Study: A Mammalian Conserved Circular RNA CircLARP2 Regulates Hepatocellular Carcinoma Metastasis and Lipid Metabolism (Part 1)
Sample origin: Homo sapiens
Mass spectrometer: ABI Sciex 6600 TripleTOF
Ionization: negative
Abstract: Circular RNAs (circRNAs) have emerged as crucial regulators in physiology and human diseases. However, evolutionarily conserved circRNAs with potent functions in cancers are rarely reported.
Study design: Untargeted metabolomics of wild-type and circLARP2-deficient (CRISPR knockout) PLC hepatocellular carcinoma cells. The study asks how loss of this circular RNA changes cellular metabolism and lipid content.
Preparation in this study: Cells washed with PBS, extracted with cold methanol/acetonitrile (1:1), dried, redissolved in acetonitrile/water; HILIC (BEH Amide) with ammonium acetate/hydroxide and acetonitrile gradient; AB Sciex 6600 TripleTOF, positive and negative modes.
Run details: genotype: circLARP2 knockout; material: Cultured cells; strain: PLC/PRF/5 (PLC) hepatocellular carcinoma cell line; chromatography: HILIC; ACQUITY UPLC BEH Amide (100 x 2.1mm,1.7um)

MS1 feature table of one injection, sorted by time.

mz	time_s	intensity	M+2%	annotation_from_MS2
290.088	450	2.3e4	-
482.103	450	1.7e4	12
171.006	451	4.5e4	-
305.046	451	3.1e4	-
229.011	451	1.7e4	-	C5H10O8P-
603.075	452	2.1e4	-
370.054	452	1.7e4	-
585.063	452	1.2e4	-
940.096	452	1.1e4	-
380.014	452	1.1e4	-	C8H16NO12P2-
727.110	453	2.5e4	-
402.994	454	5.0e5	4
807.008	454	2.4e4	-
709.025	454	1.1e4	-
565.048	454	4.0e6	4
482.960	455	7.9e4	-
464.952	455	1.2e4	-
605.064	456	1.1e4	-
210.028	456	2.8e4	-
421.060	456	1.7e4	-
604.060	457	4.2e4	-	C17H24N3O17P2-
303.083	459	1.7e4	-
271.058	461	2.9e4	-
289.067	461	1.4e4	-
601.104	461	1.4e4	-	C16H31N2O18P2-
624.085	461	1.4e4	-
323.028	461	5.2e4	-
346.056	461	2.8e4	-
378.025	461	1.3e4	61
453.076	461	1.2e4	22
300.049	462	1.3e5	2	C8H15NO9P-
463.167	462	1.5e4	-	C17H27N4O11-
588.077	463	3.0e4	5
652.082	464	1.3e4	-
354.060	466	2.7e4	7
168.991	467	3.1e4	-
449.152	468	5.7e4	2	C16H25N4O11-
259.023	468	5.1e4	2
427.011	470	2.2e4	-
275.089	470	1.7e4	-	C10H15N2O7-
78.958	471	2.1e5	-
166.975	471	1.2e5	-
621.037	471	2.3e4	6
148.964	471	1.3e4	-
334.956	471	1.9e4	-
261.072	472	2.3e4	-	C9H13N2O7-
426.021	473	1.2e5	-
482.101	473	9.5e4	9
329.021	473	7.1e4	5
458.950	473	5.1e4	13
550.996	473	1.1e4	6	C11H22O19P3-
290.967	473	3.3e5	2
582.943	473	6.2e4	-
229.047	473	1.1e4	-
184.985	474	1.8e4	-
577.012	475	4.7e4	-	C15H19N2O18P2-
533.021	475	2.5e4	26
402.994	478	1.0e6	3
579.028	483	3.1e6	4
577.208	483	1.1e4	-
652.105	485	3.7e4	10
302.051	485	2.9e4	-	C11H12NO9-
320.060	485	1.9e4	-	C11H14NO10-
240.052	485	1.4e4	-	C10H10NO6-
636.044	485	1.1e4	-
402.009	485	2.1e4	-
505.991	486	2.5e4	-
78.959	486	3.7e5	-
318.857	486	1.9e4	-
352.969	486	1.6e4	-
290.966	486	1.5e4	-
558.016	486	1.5e4	-
96.969	487	7.2e4	-
176.935	487	4.2e4	-
236.903	487	1.0e4	-
390.114	488	1.7e4	-
482.960	488	5.9e5	2
577.011	488	2.8e4	-	C15H19N2O18P2-
194.947	488	2.2e4	-
376.098	489	1.1e4	-	C13H18N3O10-
606.075	491	1.3e5	-
565.048	491	3.3e4	-
611.145	491	6.2e5	9
554.124	491	3.8e4	14
482.100	493	1.4e4	-
425.081	495	9.3e4	-
350.103	495	1.3e4	-	C12H20N3O7S-
387.118	495	1.0e4	-	C12H24N2O10P-
280.035	496	2.5e4	-
111.008	497	3.8e4	-
173.009	497	1.3e4	-
191.019	498	3.8e5	-	Citric acid, C6H8O7 [M-H]-
168.043	499	1.7e5	1
242.080	499	6.6e4	-	C7H17NO6P-
182.058	499	1.3e4	-
294.994	525	1.1e4	-
60.993	549	1.9e4	-
76.970	624	2.7e4	-
157.123	687	1.6e4	-
116.928	687	1.3e4	-
